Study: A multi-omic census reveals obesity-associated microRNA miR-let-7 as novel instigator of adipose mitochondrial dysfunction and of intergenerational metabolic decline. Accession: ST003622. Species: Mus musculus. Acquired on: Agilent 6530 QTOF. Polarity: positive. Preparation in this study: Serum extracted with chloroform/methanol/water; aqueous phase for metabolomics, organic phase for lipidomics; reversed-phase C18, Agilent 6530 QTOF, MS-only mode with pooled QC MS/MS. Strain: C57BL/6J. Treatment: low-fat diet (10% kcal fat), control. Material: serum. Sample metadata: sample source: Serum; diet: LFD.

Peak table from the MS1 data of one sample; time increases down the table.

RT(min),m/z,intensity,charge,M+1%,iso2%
4.31,431.207,7.8e2,-,-,-
4.32,167.015,9.3e2,-,-,-
4.32,646.994,6.8e2,-,-,-
4.32,1003.022,1.2e3,2,75,-
4.33,219.042,2.0e3,-,-,-
4.33,1002.784,1.6e3,2,109,-
4.33,802.227,1.4e3,1,68,-
4.33,668.690,1.2e3,-,-,-
4.33,136.054,1.0e3,-,-,-
4.33,84.960,8.1e2,-,-,-
4.34,802.422,2.2e3,-,-,-
4.34,668.851,2.0e3,3,94,-
4.34,114.088,2.0e3,-,-,-
4.34,106.086,1.8e3,-,-,-
4.34,803.022,1.6e3,-,-,-
4.34,167.013,1.4e3,-,-,-
4.34,517.290,1.0e3,-,-,-
4.34,110.013,8.6e2,-,-,-
4.34,156.045,7.4e2,-,-,-
4.34,802.629,2.6e3,-,-,-
4.34,669.024,2.3e3,3,79,-
4.34,669.194,2.3e3,-,-,-
4.34,802.828,2.3e3,-,-,-
4.34,178.122,1.2e3,-,-,-
4.34,195.993,9.5e2,-,-,-
4.34,194.130,6.6e2,-,-,-
4.35,375.154,1.3e3,-,-,-
4.35,223.988,1.1e3,-,-,-
4.35,190.109,8.2e2,-,-,-
4.35,100.155,7.9e2,-,-,-
4.35,154.970,7.7e2,-,-,-
4.35,147.075,7.7e2,-,-,-
4.35,663.260,7.2e2,-,-,-
4.35,765.377,2.7e3,1,35,-
4.35,311.159,7.7e2,-,-,-
4.36,276.063,4.0e3,-,-,-
4.36,59.059,8.5e2,-,-,-
4.36,159.967,6.7e2,-,-,-
4.36,401.275,2.8e3,-,-,-
4.36,344.680,2.8e3,-,-,-
4.36,179.991,1.5e3,-,-,-
4.36,125.061,1.4e3,-,-,-
4.36,358.651,1.1e3,-,-,-
4.36,369.155,9.2e2,-,-,-
4.36,117.092,8.5e2,-,-,-
4.37,377.178,4.1e3,-,-,-
4.37,182.985,3.8e3,-,-,-
4.37,145.045,1.1e3,-,-,-
4.37,709.277,9.0e2,-,-,-
4.37,860.433,2.4e3,1,36,-
4.38,581.278,1.3e3,2,95,-
4.38,190.053,7.0e2,-,-,-
4.39,278.142,2.7e3,-,-,-
4.39,289.127,2.7e3,-,-,-
4.39,391.157,2.6e3,-,-,-
4.39,453.210,2.6e3,1,33,-
4.39,284.169,2.3e3,-,-,-
4.39,386.202,1.7e3,-,-,-
4.39,188.071,1.4e3,-,-,-
4.39,207.066,1.3e3,-,-,-
4.39,428.190,1.2e3,-,-,-
4.39,345.988,1.1e3,-,-,-
4.39,183.098,9.7e2,-,-,-
4.39,267.147,9.0e2,-,-,-
4.39,423.753,6.9e2,-,-,-
4.39,356.192,4.0e3,1,22,-
4.39,134.061,2.3e3,-,-,-
4.39,421.169,1.1e3,-,-,-
4.39,292.990,8.3e2,-,-,-
4.39,109.077,7.4e2,-,-,-
4.39,349.985,7.3e2,-,-,-
4.40,342.191,1.4e3,-,-,-
4.40,257.099,1.2e3,-,-,-
4.40,146.982,8.4e2,-,-,-
4.40,339.171,7.1e2,-,-,-
4.40,114.127,3.2e3,-,-,-
4.40,308.964,1.6e3,-,-,-
4.40,257.981,1.4e3,-,-,-
4.40,77.039,1.2e3,-,-,-
4.40,156.041,1.2e3,-,-,-
4.41,358.184,3.3e3,-,-,-
4.41,380.161,2.3e3,-,-,-
4.41,105.035,1.9e3,-,-,-
4.41,737.331,1.8e3,1,35,-
4.41,98.983,9.1e2,-,-,-
4.41,340.260,8.0e2,-,-,-
4.41,813.899,2.8e3,2,106,-
4.41,732.378,2.3e3,1,37,-
4.41,715.354,1.5e3,1,40,-
4.41,358.680,1.4e3,-,-,-
4.41,822.369,8.1e2,-,-,-
4.41,548.252,8.0e2,-,-,-
4.41,824.891,6.8e2,-,-,-
4.42,813.891,2.9e3,2,102,-
4.42,258.168,1.4e3,-,-,-
4.42,553.578,9.2e2,3,87,-
4.42,626.295,8.8e2,-,-,-
4.42,829.860,8.5e2,-,-,-
4.42,226.014,7.9e2,-,-,-
4.42,113.096,7.1e2,-,-,-
